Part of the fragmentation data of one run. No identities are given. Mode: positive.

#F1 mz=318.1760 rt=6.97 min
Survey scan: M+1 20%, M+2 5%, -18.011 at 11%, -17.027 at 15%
70.062	67
95.062	33
112.081	33
124.936	67
130.053	67
130.085	33
172.095	33
178.088	33
189.127	33
198.962	33
198.978	100
216.973	33
238.123	67
241.109	67
255.148	33
283.142	67

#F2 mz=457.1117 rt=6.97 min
70.061	50
243.075	50
359.123	50
359.144	50
439.095	100

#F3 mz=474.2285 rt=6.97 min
255.108	20
327.102	20
417.199	20
474.228	100

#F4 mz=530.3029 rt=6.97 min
200.046	50
513.254	100

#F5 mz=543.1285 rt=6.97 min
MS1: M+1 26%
543.115	100
543.171	67
543.184	67
543.256	33

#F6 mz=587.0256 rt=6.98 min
136.058	67
200.943	33
426.974	100
427.021	67

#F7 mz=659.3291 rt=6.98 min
524.000	100

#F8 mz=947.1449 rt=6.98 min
946.918	25
947.130	100
947.247	25
947.381	50
947.455	75
947.597	25

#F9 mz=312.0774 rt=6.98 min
88.037	100
110.072	100
111.074	100
156.081	100
157.077	100

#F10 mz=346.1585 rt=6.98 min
70.067	100
98.987	50
129.098	50
245.099	50

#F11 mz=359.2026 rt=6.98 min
70.060	50
88.071	50
116.046	50
157.092	50
175.119	50
184.067	50
227.095	50
255.148	50
300.079	50
341.103	50
342.100	50
359.208	100

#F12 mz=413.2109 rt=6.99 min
70.063	33
110.067	100
116.069	33
231.014	33
266.151	33
267.098	33

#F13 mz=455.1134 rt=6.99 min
357.099	100

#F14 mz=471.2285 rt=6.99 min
46.062	12
70.061	12
136.071	12
173.090	12
356.141	12
383.181	12
384.125	12
384.136	12
384.153	24
396.188	12
408.159	12
453.211	12
471.222	100

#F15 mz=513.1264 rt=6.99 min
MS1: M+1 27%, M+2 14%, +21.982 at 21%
130.045	33
206.049	100
231.038	33
231.065	67
384.076	67
416.241	33
513.130	67

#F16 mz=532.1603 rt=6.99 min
532.154	100
532.177	60
532.258	20
532.277	40
532.300	20

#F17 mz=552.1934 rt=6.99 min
304.011	100

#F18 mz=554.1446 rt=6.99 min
213.114	33
390.061	33
390.072	33
399.099	33
434.112	33
492.093	33
510.114	67
510.139	100
554.151	100

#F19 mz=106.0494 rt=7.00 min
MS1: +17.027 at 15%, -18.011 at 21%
60.041	100

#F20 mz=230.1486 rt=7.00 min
42.033	33
70.061	100
84.042	33
84.078	67
86.099	100
188.104	67
213.085	33

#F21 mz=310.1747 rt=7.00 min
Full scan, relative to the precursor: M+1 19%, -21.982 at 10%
70.064	100
81.036	15
84.046	45
97.031	45
98.058	45
102.057	15
114.046	15
126.055	30
127.051	15
130.043	15
142.043	15
142.053	15
144.068	15
148.064	30
149.018	15
176.994	15
180.064	15
195.067	15
208.055	15
213.112	30
226.064	30
226.081	15

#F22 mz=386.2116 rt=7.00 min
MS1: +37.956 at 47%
134.026	50
136.066	100
175.108	50
192.103	50
255.137	50
369.165	50
369.186	50

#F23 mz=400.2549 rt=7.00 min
56.051	20
70.065	20
97.026	60
97.033	20
102.057	60
103.052	40
129.096	40
136.053	40
136.063	80
137.068	20
226.965	20
244.165	20
250.103	80
251.090	100
251.115	80
298.965	20
299.099	20
383.201	20

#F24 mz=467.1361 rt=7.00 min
46.066	100
70.062	100
311.108	100

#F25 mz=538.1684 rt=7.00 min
337.182	33
374.101	67
419.150	67
465.138	33
477.113	33
494.122	67
494.131	67
494.159	100
494.184	33
538.175	100

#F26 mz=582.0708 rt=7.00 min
97.029	100
217.110	20
307.020	40
405.008	40
405.028	20
494.131	20
580.460	20

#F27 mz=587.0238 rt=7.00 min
70.060	20
136.059	20
249.053	20
296.952	40
347.012	20
348.059	20
426.995	100
527.881	20
569.057	20
569.130	20
587.030	20

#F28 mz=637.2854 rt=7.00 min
87.094	50
136.063	100

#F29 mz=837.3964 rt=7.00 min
836.909	25
837.063	25
837.133	25
837.165	25
837.291	25
837.360	50
837.376	100
837.437	50
837.466	50
837.498	50
837.527	50
837.832	25

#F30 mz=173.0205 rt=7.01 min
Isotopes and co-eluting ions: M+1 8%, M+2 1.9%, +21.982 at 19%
71.066	100
98.983	100

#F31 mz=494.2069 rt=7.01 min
126.049	33
126.066	33
212.136	33
255.112	33
256.099	33
273.112	67
274.100	33
274.114	33
379.154	33
397.182	33
417.268	33
494.206	100

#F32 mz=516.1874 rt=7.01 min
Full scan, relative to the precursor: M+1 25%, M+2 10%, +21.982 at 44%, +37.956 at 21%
295.098	11
334.149	11
396.177	11
397.151	11
415.150	21
454.226	11
498.178	11
516.185	100

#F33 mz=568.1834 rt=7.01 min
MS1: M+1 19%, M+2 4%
566.428	1
568.185	100

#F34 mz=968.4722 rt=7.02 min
584.129	24
951.452	15
968.475	100

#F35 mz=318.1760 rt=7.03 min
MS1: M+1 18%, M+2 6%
70.066	50
112.083	25
116.072	25
124.928	25
130.088	75
172.114	75
179.081	25
189.127	25
193.097	25
198.970	100
198.978	25
213.128	25
224.091	25
238.110	25
241.107	25
255.150	25
259.141	25
273.138	25
301.132	25

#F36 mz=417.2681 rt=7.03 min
44.052	25
60.078	50
70.065	100
71.068	25
84.075	25
86.091	25
110.070	25
130.083	50
141.098	25
153.099	50
156.071	25
175.119	75
175.132	50
183.111	25
189.152	100
201.099	25
227.109	25
245.112	25
269.105	25
269.123	25
269.148	25
301.115	25

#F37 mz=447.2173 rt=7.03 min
70.067	67
84.042	33
102.051	33
112.086	67
116.063	33
126.052	33
130.043	33
144.071	33
154.064	33
158.084	33
172.069	33
175.119	100
255.092	67
269.114	67
287.112	33
287.133	33
304.156	33
315.144	33
326.150	33
385.175	33
403.214	67
429.199	67

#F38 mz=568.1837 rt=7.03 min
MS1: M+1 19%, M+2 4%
568.189	100

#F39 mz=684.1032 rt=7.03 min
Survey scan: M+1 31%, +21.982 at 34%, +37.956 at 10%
97.029	8
152.056	100
227.027	23
227.069	23
321.036	15
321.056	15
339.032	8
339.050	15
403.025	8
403.051	8
421.063	15
429.065	8
429.088	15
515.013	15
515.061	15
533.049	15
584.119	8
584.153	30
584.177	8
675.787	8

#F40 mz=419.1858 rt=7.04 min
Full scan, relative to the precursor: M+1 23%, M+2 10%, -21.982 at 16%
70.062	67
112.087	33
116.066	33
158.054	33
158.098	100
175.108	67
175.128	33
227.067	33
231.091	33
255.108	33
273.119	100
273.133	33
371.168	33
384.159	100
401.182	33

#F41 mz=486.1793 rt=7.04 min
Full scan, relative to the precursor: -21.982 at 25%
143.024	25
169.054	25
192.079	25
238.069	25
242.112	25
243.079	25
266.068	100
266.082	50
312.103	50
331.102	25
349.109	50
358.120	50
366.118	50
366.145	100
366.161	25
389.213	25
451.147	25
468.168	25
469.132	50
469.160	75
484.659	25

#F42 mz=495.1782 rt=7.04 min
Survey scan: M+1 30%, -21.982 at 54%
243.086	18
275.064	18
275.087	53
358.085	18
358.120	100
358.141	53
375.145	36
407.977	18
486.170	18

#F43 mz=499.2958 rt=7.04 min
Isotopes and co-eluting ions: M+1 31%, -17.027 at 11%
482.277	52
499.296	100

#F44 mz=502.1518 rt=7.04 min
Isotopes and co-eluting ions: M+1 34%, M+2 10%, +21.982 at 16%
374.095	100
382.112	50
485.105	50
485.148	50

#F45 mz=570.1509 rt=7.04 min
89.056	25
104.067	25
177.015	25
179.053	25
231.051	50
231.087	25
239.136	25
263.056	50
263.074	50
265.088	50
288.063	25
297.061	25
308.085	25
371.212	25
381.080	25
392.132	25
441.106	100
441.144	25
495.135	25

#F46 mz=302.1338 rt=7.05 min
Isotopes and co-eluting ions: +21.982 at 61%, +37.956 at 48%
70.061	25
86.058	50
132.073	25
143.076	25
143.088	100
245.123	25

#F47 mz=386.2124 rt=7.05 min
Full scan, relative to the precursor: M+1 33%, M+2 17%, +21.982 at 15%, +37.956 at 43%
116.072	25
130.098	25
134.025	50
136.064	25
175.115	25
175.126	100
238.967	25
255.137	50
292.136	25
293.107	25
351.189	25
369.179	50
369.187	25

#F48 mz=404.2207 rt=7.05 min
84.084	100
101.105	100
120.079	100
129.096	100
178.060	100
249.046	100
266.096	100
386.114	100
386.205	100

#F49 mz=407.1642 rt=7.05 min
70.065	33
84.081	33
112.079	100
213.114	33
287.114	33
287.133	33
292.146	67
371.139	100
371.158	67

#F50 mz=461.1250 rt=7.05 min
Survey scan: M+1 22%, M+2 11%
129.099	50
130.107	50
258.111	50
259.069	100
271.017	50
310.165	50

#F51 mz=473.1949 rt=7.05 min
130.102	33
225.100	33
252.094	33
253.092	67
253.105	33
270.125	100
455.173	33
456.241	33

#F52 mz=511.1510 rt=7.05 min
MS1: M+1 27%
72.082	50
127.081	50
259.071	50
374.087	100

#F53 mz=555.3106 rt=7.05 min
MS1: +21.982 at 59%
70.067	19
129.101	10
144.093	10
161.123	19
227.095	10
227.116	10
232.156	10
232.175	10
252.132	10
329.192	19
329.220	88
395.193	39
440.259	10
440.274	10
555.316	100

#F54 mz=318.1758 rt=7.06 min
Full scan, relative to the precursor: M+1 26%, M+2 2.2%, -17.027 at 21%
70.068	25
84.046	25
95.054	25
112.053	50
112.077	50
112.090	25
124.936	25
130.050	50
130.086	50
172.110	100
186.076	25
189.136	50
190.094	25
193.092	25
196.091	25
198.970	50
198.982	25
218.091	25
238.112	25
239.115	50
241.120	25
242.103	25

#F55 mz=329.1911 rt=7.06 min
43.019	7
70.068	27
84.054	27
98.982	13
98.992	20
109.076	7
110.067	7
112.086	20
123.078	13
134.065	20
134.072	13
136.079	13
136.092	27
151.096	33
158.094	7
162.063	7
162.073	7
173.096	27
180.072	13
197.103	100
270.150	13
312.173	13

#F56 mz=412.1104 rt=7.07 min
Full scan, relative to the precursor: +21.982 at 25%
86.094	25
104.103	100
124.999	25
126.049	25
136.058	25
184.073	50
240.102	25
252.114	25
258.088	25
258.104	50
258.124	50
261.133	25
271.015	25
284.091	25

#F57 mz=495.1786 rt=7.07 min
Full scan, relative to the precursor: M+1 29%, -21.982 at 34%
143.029	8
238.073	8
243.088	8
243.106	8
275.057	8
275.071	23
312.131	8
358.122	50
358.146	31
375.140	15
495.172	100

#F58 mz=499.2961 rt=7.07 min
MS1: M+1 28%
308.186	100
325.214	100
407.254	100
481.290	100

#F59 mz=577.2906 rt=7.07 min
351.173	12
351.213	12
533.131	12
577.296	100

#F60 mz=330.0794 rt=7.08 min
70.061	50
112.086	50
137.079	50
181.091	50
197.097	100
198.107	100
313.172	50

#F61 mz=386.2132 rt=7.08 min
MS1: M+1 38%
70.065	33
116.074	33
134.025	67
136.056	33
136.066	33
137.063	33
140.075	33
158.086	33
175.113	67
175.126	67
213.095	33
255.139	100
272.119	33
272.161	67
292.119	33
293.105	33
324.219	33
335.124	33
335.134	33
369.173	67
369.189	67
386.207	67

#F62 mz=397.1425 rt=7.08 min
70.066	100
100.067	100
156.073	100
194.049	100
237.089	100
265.086	100
283.099	100
308.114	100
380.104	100
380.137	100

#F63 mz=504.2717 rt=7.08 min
175.128	100
462.236	50

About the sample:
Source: Homo sapiens
Acquired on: ABI Sciex 6600 TripleTOF
Strain: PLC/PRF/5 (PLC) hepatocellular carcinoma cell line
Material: Cultured cells
Genotype: circLARP2 knockout
Sample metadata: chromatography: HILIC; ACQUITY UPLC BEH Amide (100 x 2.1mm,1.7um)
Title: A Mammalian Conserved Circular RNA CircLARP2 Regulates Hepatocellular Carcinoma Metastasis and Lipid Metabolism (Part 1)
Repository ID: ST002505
